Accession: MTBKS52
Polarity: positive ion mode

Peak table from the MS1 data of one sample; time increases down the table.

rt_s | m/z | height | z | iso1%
76 | 263.016 | 4.9e1 | - | -
76 | 248.045 | 3.3e1 | - | -
77 | 396.036 | 5.8e1 | - | -
77 | 495.013 | 3.9e1 | - | -
77 | 383.075 | 3.9e1 | - | -
77 | 708.232 | 2.6e1 | - | -
78 | 277.102 | 5.2e1 | - | -
78 | 248.048 | 2.3e1 | - | -
79 | 152.057 | 7.3e1 | - | -
79 | 514.128 | 4.9e1 | - | -
79 | 127.038 | 4.3e1 | - | -
80 | 112.050 | 8.0e1 | - | -
80 | 136.061 | 5.9e1 | - | -
80 | 124.039 | 5.7e1 | - | -
80 | 130.087 | 4.4e1 | - | -
80 | 157.014 | 2.8e1 | - | -
80 | 115.039 | 2.6e1 | - | -
81 | 185.008 | 8.8e1 | - | -
81 | 161.094 | 5.4e1 | - | -
84 | 134.045 | 3.0e1 | - | -
84 | 307.033 | 2.9e1 | - | -
84 | 495.005 | 2.1e1 | - | -
85 | 277.033 | 2.4e1 | - | -
85 | 141.961 | 2.4e1 | - | -
86 | 104.054 | 4.3e1 | - | -
87 | 601.072 | 2.6e1 | - | -
89 | 228.032 | 5.2e1 | - | -
89 | 405.977 | 3.2e1 | - | -
89 | 291.107 | 2.5e1 | - | -
89 | 116.070 | 2.2e1 | - | -
90 | 143.034 | 5.3e1 | - | -
90 | 141.019 | 4.5e1 | - | -
90 | 125.023 | 4.1e1 | - | -
90 | 405.984 | 3.9e1 | - | -
90 | 588.065 | 3.1e1 | - | -
90 | 462.983 | 2.9e1 | - | -
90 | 450.974 | 2.9e1 | - | -
90 | 123.008 | 2.5e1 | - | -
90 | 113.024 | 6.7e1 | - | -
91 | 111.006 | 4.9e1 | - | -
